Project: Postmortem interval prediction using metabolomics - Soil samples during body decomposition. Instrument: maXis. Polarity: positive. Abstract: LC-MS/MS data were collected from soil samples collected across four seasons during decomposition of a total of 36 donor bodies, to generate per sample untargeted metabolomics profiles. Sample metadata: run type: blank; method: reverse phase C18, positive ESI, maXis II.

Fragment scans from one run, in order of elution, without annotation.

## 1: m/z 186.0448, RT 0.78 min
162.008 [100]
181.037 [94]
163.028 [52]
84.961 [50]
143.995 [45]
125.987 [43]
102.966 [18]
161.972 [18]
125.971 [18]
132.966 [12]
186.044 [11]
180.961 [10]
110.958 [9]
145.001 [8]
84.941 [8]
125.955 [8]
181.982 [7]
116.964 [7]
145.966 [7]
182.040 [6]
179.983 [6]
180.983 [6]
181.948 [6]
167.002 [6]
133.975 [5]
174.073 [5]
113.062 [5]
102.885 [5]

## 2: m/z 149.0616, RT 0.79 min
149.059 [100]
105.029 [33]
99.043 [9]
107.056 [9]
135.001 [9]
116.973 [8]

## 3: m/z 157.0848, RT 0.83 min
157.087 [100]
97.059 [22]
111.059 [11]
99.096 [10]

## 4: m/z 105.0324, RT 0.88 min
105.033 [100]
105.067 [27]
105.454 [9]

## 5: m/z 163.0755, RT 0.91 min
163.077 [100]
105.037 [17]
98.974 [14]

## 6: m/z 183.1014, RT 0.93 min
183.101 [100]
141.961 [16]
159.963 [16]
85.028 [14]
165.103 [12]
130.950 [12]
179.004 [9]
167.096 [8]

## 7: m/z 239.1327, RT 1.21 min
163.077 [100]
141.126 [9]
239.132 [8]
163.043 [6]

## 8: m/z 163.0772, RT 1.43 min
163.078 [100]
105.036 [14]
104.739 [2]

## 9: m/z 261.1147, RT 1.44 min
261.113 [100]
203.037 [6]
245.077 [6]
243.157 [5]

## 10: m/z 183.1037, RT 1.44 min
183.106 [100]
159.969 [23]
165.089 [21]
109.104 [20]
119.098 [8]

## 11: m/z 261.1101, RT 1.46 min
261.114 [100]
105.026 [8]
185.111 [7]
224.219 [5]
225.144 [3]

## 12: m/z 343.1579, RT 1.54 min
163.075 [100]
164.082 [16]
105.029 [15]
163.019 [12]
235.043 [5]
105.008 [5]
265.253 [5]
164.045 [4]
326.027 [4]
327.114 [4]
341.256 [4]
162.996 [4]
106.035 [3]

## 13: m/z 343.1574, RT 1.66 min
163.077 [100]
164.075 [19]
105.027 [12]
207.030 [9]
325.996 [9]
251.121 [8]
164.028 [7]
104.994 [6]
235.029 [6]
249.233 [5]
163.154 [4]

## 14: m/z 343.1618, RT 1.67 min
163.078 [100]
105.036 [17]
164.085 [17]
106.044 [9]
164.063 [6]
326.029 [5]
162.995 [4]
323.169 [4]
334.170 [3]

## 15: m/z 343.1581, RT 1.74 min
163.074 [100]
164.077 [28]
105.021 [10]
105.034 [10]
163.044 [8]
165.074 [6]
240.049 [6]
235.124 [5]
265.137 [5]
187.135 [5]
327.095 [5]
217.166 [4]
325.316 [4]

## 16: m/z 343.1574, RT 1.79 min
163.077 [100]
164.084 [29]
105.030 [14]
209.138 [7]
327.246 [7]
163.026 [6]
247.225 [6]
245.068 [5]
283.270 [5]
87.075 [5]
163.005 [4]
297.024 [4]
341.243 [3]

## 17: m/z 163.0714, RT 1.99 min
105.030 [100]
105.895 [10]

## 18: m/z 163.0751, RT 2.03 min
163.073 [100]
105.033 [13]
118.076 [8]

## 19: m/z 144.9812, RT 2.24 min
122.025 [100]
121.971 [79]
122.103 [79]
121.951 [78]
103.959 [60]
105.025 [57]

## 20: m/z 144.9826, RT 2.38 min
144.985 [100]
121.965 [21]

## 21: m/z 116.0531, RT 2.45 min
93.037 [100]

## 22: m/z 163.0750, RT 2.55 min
105.028 [100]
145.016 [72]
105.177 [18]

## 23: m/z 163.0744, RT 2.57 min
105.035 [100]
101.850 [39]
91.042 [31]
145.061 [26]
160.061 [8]

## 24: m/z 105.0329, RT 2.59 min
105.035 [100]
105.193 [3]

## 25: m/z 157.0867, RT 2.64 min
157.086 [100]
98.984 [9]

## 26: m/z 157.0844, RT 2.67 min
157.085 [100]
95.048 [11]

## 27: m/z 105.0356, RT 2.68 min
105.032 [100]
105.071 [16]
104.983 [15]

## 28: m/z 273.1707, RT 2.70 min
273.168 [100]
257.169 [14]
245.109 [12]
231.176 [9]
265.082 [9]

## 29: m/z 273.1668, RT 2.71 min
273.164 [100]
229.982 [13]
267.077 [11]
149.059 [7]
255.252 [6]
221.218 [5]

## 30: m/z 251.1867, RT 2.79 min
175.134 [100]
192.083 [53]
118.097 [48]
247.082 [45]
105.038 [43]
233.116 [36]
98.981 [27]
97.068 [27]
213.147 [13]

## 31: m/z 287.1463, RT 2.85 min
287.145 [100]
215.124 [12]
285.246 [9]
149.062 [7]
271.146 [6]
127.150 [6]
164.978 [4]
215.103 [4]
265.087 [3]
219.076 [2]

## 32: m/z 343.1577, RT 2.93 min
163.076 [100]
164.079 [19]
163.040 [7]
184.176 [6]
105.038 [5]
162.987 [5]
228.149 [4]
222.128 [4]

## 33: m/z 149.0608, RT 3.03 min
149.059 [100]
105.031 [12]

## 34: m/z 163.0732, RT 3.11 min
105.031 [100]

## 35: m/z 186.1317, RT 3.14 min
186.132 [100]
163.114 [44]
181.125 [23]
146.110 [18]
172.043 [15]
123.061 [12]
151.093 [12]
161.964 [12]
165.117 [10]
107.057 [9]
169.069 [7]

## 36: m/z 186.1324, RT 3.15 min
163.109 [100]
181.118 [45]
115.053 [29]
144.004 [25]
127.090 [22]
169.118 [20]
100.870 [15]

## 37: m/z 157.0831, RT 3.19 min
157.085 [100]
90.973 [20]
139.067 [12]
115.967 [11]

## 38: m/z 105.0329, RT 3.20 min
105.034 [100]
105.016 [42]
104.072 [23]

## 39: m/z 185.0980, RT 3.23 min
163.117 [100]
161.072 [26]
163.025 [20]
86.058 [14]
145.093 [13]
127.094 [12]
163.044 [9]
167.114 [9]
181.119 [8]

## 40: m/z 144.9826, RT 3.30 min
121.969 [100]
122.025 [83]
122.004 [43]
131.963 [37]
121.946 [36]
103.989 [23]
107.059 [19]

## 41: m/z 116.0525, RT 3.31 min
116.052 [100]
93.038 [12]

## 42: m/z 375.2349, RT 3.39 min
375.233 [100]
233.078 [5]
263.091 [5]
354.147 [4]
237.122 [3]
328.938 [2]

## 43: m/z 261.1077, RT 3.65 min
261.108 [100]
208.138 [9]

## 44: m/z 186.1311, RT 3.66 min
186.131 [100]
163.119 [77]
145.106 [39]
181.124 [24]
164.112 [18]
89.042 [14]
99.055 [14]
141.076 [11]
161.932 [9]
127.085 [9]

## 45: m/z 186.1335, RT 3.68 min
186.131 [100]
163.114 [61]
181.117 [21]
182.105 [10]
145.096 [10]
146.964 [10]
127.095 [9]
163.078 [9]
117.072 [7]
123.082 [7]
164.097 [5]
165.071 [3]

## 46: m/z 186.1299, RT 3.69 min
163.114 [100]
186.132 [89]
163.090 [27]
181.117 [21]
145.106 [19]
181.132 [18]
127.098 [10]
165.113 [9]
164.116 [8]
111.076 [8]
93.031 [8]
169.089 [7]
125.093 [7]

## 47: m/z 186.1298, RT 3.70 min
186.131 [100]
163.112 [73]
181.129 [34]
164.118 [17]
127.094 [13]
143.081 [10]
172.937 [10]
121.071 [9]
106.980 [8]
180.822 [8]
97.046 [8]
182.129 [6]
145.111 [5]
181.091 [5]
140.003 [5]
143.983 [5]
115.053 [5]
164.096 [5]
100.056 [4]
151.065 [4]
128.095 [3]

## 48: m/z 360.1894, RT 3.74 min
163.075 [100]
105.036 [46]
165.083 [18]
164.077 [15]
343.167 [13]
343.236 [11]
237.082 [8]
343.133 [6]
297.152 [6]
244.982 [5]
221.118 [5]
165.926 [3]

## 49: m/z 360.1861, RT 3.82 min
163.080 [100]
163.048 [15]
164.084 [12]
105.036 [9]
198.981 [5]
180.067 [4]
226.943 [4]
163.017 [4]
162.928 [3]
197.010 [3]

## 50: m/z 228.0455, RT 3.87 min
228.043 [100]
211.098 [47]
149.061 [23]
212.101 [22]
211.062 [17]
186.076 [15]
145.105 [14]
149.041 [13]
127.115 [12]
181.075 [12]
209.144 [3]

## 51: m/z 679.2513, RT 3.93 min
365.134 [100]
337.104 [67]
366.139 [26]
338.106 [15]
367.136 [5]
